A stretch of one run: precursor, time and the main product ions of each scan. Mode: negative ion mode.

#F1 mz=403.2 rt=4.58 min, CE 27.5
119.1 5
130.8 8
143.1 8
160.9 7
178.4 2
179.1 11
219.9 4
221.1 4
223.3 100
224.2 8
264.9 3
273.1 2
284.1 7
285.0 2
296.2 5
297.1 3
301.1 2
303.2 2
326.0 2
327.9 4
328.9 2
335.0 8
336.0 3
340.7 4
358.3 10
359.3 8
360.2 2
364.3 2
371.5 2
373.2 2
374.4 3
380.9 3
384.2 14
385.3 9
386.3 6
403.1 2

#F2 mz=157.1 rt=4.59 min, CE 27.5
112.9 1
138.9 1
157.0 100

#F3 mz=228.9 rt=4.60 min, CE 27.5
85.1 4
115.2 4
127.0 1
138.0 1
139.1 2
140.9 5
167.1 5
170.2 4
183.1 21
184.7 53
185.7 2
188.9 100
190.0 6
196.0 4
197.1 2
206.5 2
207.4 1
210.0 6
211.2 44
212.0 1
213.0 2
216.1 1
229.2 6

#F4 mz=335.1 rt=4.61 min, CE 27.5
100.9 3
164.7 1
187.3 9
190.9 2
192.1 2
201.5 2
205.3 3
217.0 2
240.9 1
241.6 2
253.7 2
254.8 1
257.0 8
263.3 1
273.1 14
275.3 21
278.2 1
287.3 1
290.3 10
291.2 4
293.9 1
294.9 100
295.9 2
298.3 2
299.3 2
302.1 1
303.1 2
305.0 1
306.0 1
307.1 3
308.9 2
312.2 2
316.1 10
317.2 33
318.1 2
320.1 2

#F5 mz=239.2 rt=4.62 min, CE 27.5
81.0 1
83.0 3
111.1 2
129.0 69
130.1 2
137.0 2
155.0 3
177.1 4
195.0 8
219.7 1
221.1 100
222.3 7
223.1 3

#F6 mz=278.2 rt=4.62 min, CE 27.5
234.2 100
235.1 7

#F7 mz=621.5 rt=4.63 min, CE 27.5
233.0 1
305.2 3
377.2 2
487.5 2
488.4 1
535.4 100
536.4 34
559.4 78
560.5 22
577.5 3
602.0 3
603.4 52
604.5 20

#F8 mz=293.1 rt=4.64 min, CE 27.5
221.2 25
236.3 100

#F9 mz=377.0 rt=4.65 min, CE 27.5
293.1 4
315.0 100
332.3 1
358.8 12

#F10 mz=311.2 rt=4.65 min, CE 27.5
249.2 100
250.3 7
293.3 26
294.3 3

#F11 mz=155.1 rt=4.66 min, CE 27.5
70.9 1
100.9 1
109.8 2
111.0 13
112.0 2
112.8 1
113.9 2
124.9 1
127.0 8
128.1 1
136.4 3
137.1 10
140.1 1
141.1 2
146.0 2
153.6 2
155.0 100

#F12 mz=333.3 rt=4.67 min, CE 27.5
201.0 1
203.0 4
205.1 7
206.2 1
217.2 4
219.1 1
231.3 2
259.3 4
283.2 5
285.2 62
286.1 11
287.2 100
288.2 18
314.2 2
315.2 5
316.3 1

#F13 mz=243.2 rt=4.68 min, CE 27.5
125.0 100
169.1 22
187.1 1

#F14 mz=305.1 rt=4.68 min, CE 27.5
249.0 4
250.1 3
251.1 3
261.1 4
263.0 4
277.1 100
278.1 19
305.1 2

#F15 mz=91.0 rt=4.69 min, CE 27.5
58.9 3
71.0 5
89.0 3
91.0 100

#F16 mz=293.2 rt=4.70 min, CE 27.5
193.2 24
194.3 1
221.1 39
236.0 100
237.2 2
249.1 19
250.1 3
264.0 3
275.1 1

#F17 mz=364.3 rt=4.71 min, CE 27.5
219.2 2
246.1 92
247.2 12
264.3 3
290.2 11
291.2 1
319.0 3
320.2 100
321.3 15
346.2 1

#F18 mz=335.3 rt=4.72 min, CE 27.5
149.1 1
163.2 1
165.1 1
239.1 2
240.2 1
271.2 6
273.2 100
274.2 17
286.2 1
288.3 2
291.2 18
292.2 4
294.9 21
299.3 5
300.4 1
317.2 74
318.3 14

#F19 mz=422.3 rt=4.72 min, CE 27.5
123.9 42
124.9 2
150.9 7
154.0 1
203.0 17
204.0 1
206.0 1
229.1 2
231.0 5
232.1 24
233.1 5
256.0 37
257.1 6
269.0 4
311.2 1
314.3 4
316.1 100
317.2 19
324.3 1
331.3 1
349.3 1
359.3 2
360.5 3
364.3 2
377.1 5
378.1 6
379.0 1
390.3 1
392.3 4
400.1 1
403.2 5
404.3 2
405.1 5
406.1 4
407.3 4
422.4 1

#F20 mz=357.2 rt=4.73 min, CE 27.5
270.3 2
277.0 1
283.2 2
294.9 16
296.3 2
297.3 7
307.1 1
311.4 2
312.6 16
313.3 13
314.2 100
315.1 9
327.0 2
330.3 1
338.0 2
339.1 18
340.1 3

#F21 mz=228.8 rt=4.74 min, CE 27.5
96.9 2
99.1 2
113.1 3
120.1 1
125.0 2
129.2 1
135.1 2
138.0 5
139.1 1
141.2 1
153.0 1
156.1 1
157.0 1
165.7 1
167.0 7
171.1 4
173.1 1
178.9 1
181.0 2
183.0 7
184.8 76
186.0 3
187.3 2
188.9 100
189.7 5
196.7 2
209.1 2
210.0 4
211.2 26
213.2 2
214.1 1

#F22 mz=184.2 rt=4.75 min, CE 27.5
57.1 9
69.0 7
72.9 9
73.9 3
77.1 12
86.0 2
89.0 74
91.8 8
93.0 13
97.0 10
101.0 26
109.0 33
110.2 3
111.1 12
114.9 3
121.1 7
121.8 4
123.0 8
125.0 19
127.0 4
131.0 5
136.8 7
138.9 100
139.9 11
141.1 52
143.2 7
151.0 11
151.9 11
153.0 12
154.1 13
155.0 26
157.0 2
165.0 86
166.1 26
167.0 27
184.1 10

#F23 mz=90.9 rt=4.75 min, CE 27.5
58.9 5
71.0 6
89.1 2
90.9 100

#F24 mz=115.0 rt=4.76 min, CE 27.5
58.9 2
71.0 11
97.0 1
115.1 100

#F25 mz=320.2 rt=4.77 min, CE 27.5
274.3 2
276.2 100
277.3 15

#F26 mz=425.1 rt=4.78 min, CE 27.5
363.0 1
381.2 100
382.3 26
407.2 2

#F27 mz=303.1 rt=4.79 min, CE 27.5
211.1 2
228.0 4
231.2 100
259.1 18
285.0 2

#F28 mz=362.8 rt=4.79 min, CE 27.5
119.9 2
295.0 1
319.1 100

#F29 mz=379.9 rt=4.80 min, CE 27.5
334.8 1
348.0 100

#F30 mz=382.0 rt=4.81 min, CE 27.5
337.3 1
348.9 33
350.1 100

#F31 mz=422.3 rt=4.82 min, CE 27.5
124.0 21
151.0 3
203.1 6
229.1 1
231.3 2
232.1 13
233.1 1
256.1 25
257.1 3
269.2 1
314.3 2
316.1 100
317.3 18
377.2 1
378.1 1
392.3 1
394.3 2
404.3 1
405.4 2
406.3 2
407.1 2

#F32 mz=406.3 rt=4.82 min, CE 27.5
225.2 4
288.1 38
289.1 3
306.2 3
332.1 27
333.3 2
360.3 1
362.2 100
363.3 6
387.2 2
388.3 2

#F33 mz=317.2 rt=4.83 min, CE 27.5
189.3 1
255.1 6
272.1 46
273.1 100
274.1 7
298.1 2
298.8 1

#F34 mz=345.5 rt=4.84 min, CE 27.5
271.3 4
280.4 46
281.4 100
282.5 60
283.4 7
300.3 1
301.4 3
313.2 3
324.4 14
325.4 34
326.4 17
327.4 4

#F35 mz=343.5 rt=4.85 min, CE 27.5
278.4 27
279.4 70
280.4 100
281.4 53
299.2 2
300.5 2
322.4 8
323.4 21
324.4 32
325.4 18
326.3 1

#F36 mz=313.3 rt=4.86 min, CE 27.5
251.3 100
252.2 8
269.3 1
295.2 33
296.3 4

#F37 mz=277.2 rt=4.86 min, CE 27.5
205.1 43
206.2 6
221.2 7
233.1 100
234.2 11

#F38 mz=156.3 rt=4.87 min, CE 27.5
56.9 1
57.9 3
59.2 1
70.9 3
75.1 1
85.1 1
85.9 4
86.9 1
90.1 1
94.1 2
95.9 2
96.9 2
98.0 1
99.0 1
109.0 1
111.1 17
112.0 6
113.0 22
114.1 2
114.9 3
120.1 1
125.0 7
127.1 12
128.0 1
128.9 2
137.1 19
138.0 8
139.1 23
156.1 100

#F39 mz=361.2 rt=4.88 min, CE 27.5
297.2 2
299.2 100
300.2 23
316.7 2
317.3 22
318.4 5
325.3 3
326.3 1
343.2 42
344.2 9

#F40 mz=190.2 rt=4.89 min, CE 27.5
189.5 13
190.2 100

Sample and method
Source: Rattus norvegicus
Instrument: Thermo Q Exactive Orbitrap
Preparation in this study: Brain hemisphere flash frozen in liquid nitrogen; reversed phase ACE Excel 2 C18-PFP column (100 x 2.1 mm, 2 um); Thermo Q Exactive Orbitrap, positive and negative modes.
Method: negative mode, reversed phase C18-PFP
Material: brain tissue
This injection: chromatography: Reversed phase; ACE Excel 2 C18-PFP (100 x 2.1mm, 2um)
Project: Cocaine administration and withdrawal
Accession: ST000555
